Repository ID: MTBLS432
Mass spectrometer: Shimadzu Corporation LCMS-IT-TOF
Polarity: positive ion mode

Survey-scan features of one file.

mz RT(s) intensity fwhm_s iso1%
333.142 191 2.7e5 9 -
319.135 191 1.2e5 7 -
279.155 192 6.6e4 11 -
327.159 192 5.0e4 11 -
189.048 192 2.6e4 8 -
291.137 193 3.6e5 4 -
392.284 193 7.0e4 9 -
334.150 195 9.1e4 6 -
367.056 195 4.5e4 8 -
362.111 196 1.4e5 5 -
425.201 196 4.4e4 6 -
261.076 196 2.2e4 9 -
401.150 196 1.9e4 6 -
198.109 197 1.6e5 5 -
238.121 197 5.4e4 4 -
461.083 197 2.3e4 7 -
356.172 198 2.6e5 5 -
321.132 198 2.6e5 8 -
272.122 198 2.0e5 7 -
312.149 198 1.9e5 6 -
397.110 198 6.1e4 5 -
470.142 198 3.9e4 8 -
245.150 199 3.6e5 6 -
473.628 199 2.9e5 4 -
357.176 199 2.0e5 4 -
295.124 199 1.9e5 5 -
447.094 199 1.8e5 4 -
352.094 199 1.8e5 4 -
288.145 199 1.7e5 10 -
239.102 199 1.6e5 6 -
403.028 199 1.4e5 5 -
302.069 199 1.4e5 3 -
141.055 199 1.2e5 4 -
463.060 199 8.8e4 4 -
220.999 199 4.5e4 17 -
212.094 199 2.9e4 17 -
222.076 200 3.2e4 5 -
313.148 201 1.9e5 10 -
354.082 201 6.8e4 8 -
254.107 201 5.0e4 12 -
316.138 202 3.2e5 3 -
333.481 202 7.5e4 5 -
341.170 203 7.8e4 10 -
366.136 203 4.6e4 7 -
369.119 203 1.9e4 4 -
274.122 204 2.8e5 41 -
214.089 204 2.7e5 56 -
238.114 204 6.2e4 7 -
309.120 205 1.7e5 4 -
289.048 206 2.5e5 7 -
311.068 206 1.3e5 7 -
271.041 206 1.0e5 7 -
211.103 206 8.5e4 10 -
311.077 207 2.1e5 10 -
295.121 207 1.8e5 9 -
350.096 207 1.4e5 4 -
223.103 207 1.4e5 6 -
372.080 208 1.7e5 10 -
542.254 208 1.3e5 7 -
329.098 209 3.1e5 6 -
146.082 209 3.0e5 6 -
285.154 209 2.6e5 9 -
389.130 209 2.2e5 7 -
168.062 209 1.6e5 4 -
304.085 209 1.1e5 7 -
370.129 209 1.0e5 7 -
288.139 210 2.6e5 6 -
400.133 210 1.5e5 5 -
405.107 210 1.2e5 4 -
416.109 210 9.5e4 7 -
401.127 210 5.5e4 6 -
238.120 211 1.9e5 13 -
244.065 211 1.2e5 6 -
199.105 211 1.1e5 10 -
461.259 211 1.1e5 16 -
279.157 211 5.1e4 11 -
239.389 211 2.6e4 9 -
255.076 212 3.6e5 15 -
362.145 212 1.3e5 4 -
336.117 213 2.0e5 8 -
572.746 213 1.0e5 8 -
271.033 213 2.9e4 8 -
210.078 213 2.3e4 7 -
239.282 213 1.9e4 5 -
298.114 214 3.6e5 4 -
330.171 214 1.4e5 9 -
410.162 216 2.3e5 8 11
330.177 216 1.3e5 8 -
331.005 216 3.7e4 20 -
341.025 217 1.4e5 6 -
541.166 217 7.4e4 7 -
158.030 217 3.6e4 9 -
279.097 218 5.7e4 5 -
189.048 218 1.9e4 8 -
459.216 219 2.2e5 6 -
367.591 219 1.3e5 5 -
367.500 219 1.1e5 6 -
205.031 219 4.6e4 8 -
305.124 219 2.2e4 7 -
389.130 220 1.4e5 5 -
272.119 220 8.7e4 7 -
212.086 220 4.4e4 6 -
247.107 220 3.9e4 6 -
296.157 221 2.3e5 3 -
485.227 221 9.6e4 6 -
279.162 221 7.8e4 10 -
277.139 221 4.5e4 7 -
310.175 222 3.3e5 14 -
420.174 222 2.6e5 3 -
216.086 222 9.1e4 8 -
149.027 223 3.6e4 13 -
153.042 224 2.3e5 4 -
428.200 224 4.5e4 10 -
391.280 225 1.9e5 18 -
285.468 225 9.7e4 4 -
210.071 225 3.4e4 7 -
601.254 226 1.5e5 4 -
166.086 228 3.5e5 4 -
294.179 228 2.6e5 4 -
329.007 228 1.5e5 11 -
299.124 228 8.5e4 5 -
336.118 228 3.6e4 10 -
276.141 229 2.2e5 4 -
212.088 229 1.8e5 4 -
381.075 229 4.1e4 7 -
456.069 229 3.4e4 4 -
415.168 231 1.3e5 8 -
417.171 232 4.3e4 7 -
246.153 232 3.1e4 15 -
320.170 233 5.5e4 7 -
309.137 234 1.3e5 6 -
272.108 234 1.2e5 13 -
359.141 235 2.5e5 6 -
327.004 235 1.5e5 4 -
342.163 235 1.1e5 8 -
388.151 235 4.8e4 8 -
344.095 236 2.6e5 4 -
362.147 236 1.2e5 6 -
220.999 236 2.8e4 8 -
251.140 237 2.5e5 5 -
230.100 237 2.8e4 8 -
215.142 238 1.5e5 6 -
384.137 239 2.1e5 6 -
288.149 239 3.3e4 12 -
309.055 240 2.0e5 5 -
237.086 240 1.5e5 7 -
338.167 240 1.5e5 5 -
190.107 240 7.2e4 4 -
279.098 241 1.4e5 9 -
197.129 241 3.9e4 4 -
301.128 242 2.4e5 6 -
272.116 242 1.9e5 6 -
331.143 242 1.4e5 7 -
507.194 242 6.4e4 5 -
178.053 243 2.1e5 6 -
409.019 243 1.4e5 4 -
244.173 243 8.0e4 3 -
325.383 244 9.9e4 3 -
342.031 244 9.4e4 3 -
160.042 244 8.5e4 4 -
392.284 244 3.3e4 10 -
305.130 245 3.5e5 7 -
327.155 245 1.4e5 11 -
306.083 245 4.4e4 5 -
302.082 246 3.9e4 7 -
391.285 247 1.2e5 9 -
158.023 247 6.1e4 8 -
257.114 248 1.6e5 5 -
327.009 249 1.5e5 11 -
265.083 249 1.4e5 5 -
599.773 249 3.7e4 5 -
279.098 250 3.2e5 6 -
315.152 250 2.4e5 5 -
297.103 250 2.1e5 7 -
312.153 250 7.5e4 8 -
312.112 251 1.0e5 8 -
261.095 251 8.8e4 5 -
418.174 253 2.1e5 6 -
331.146 253 1.9e5 6 -
337.134 253 3.1e4 7 -
417.181 254 2.9e5 4 -
244.062 254 2.6e5 8 -
299.115 254 1.9e5 5 -
323.156 254 8.9e4 4 -
188.093 255 2.9e5 5 -
185.127 255 1.0e5 5 -
200.127 255 9.6e4 5 -
245.093 256 2.8e5 8 -
332.156 256 1.2e5 5 -
276.188 257 1.1e5 6 -
267.133 258 2.8e5 4 -
408.180 258 1.7e5 6 -
279.155 258 6.4e4 12 -
326.164 258 6.2e4 5 -
460.165 259 2.6e4 10 -
379.148 260 8.4e4 9 -
464.067 260 2.6e4 7 -
541.259 261 1.2e5 4 -
214.090 262 2.2e5 13 -
290.475 262 5.4e4 4 -
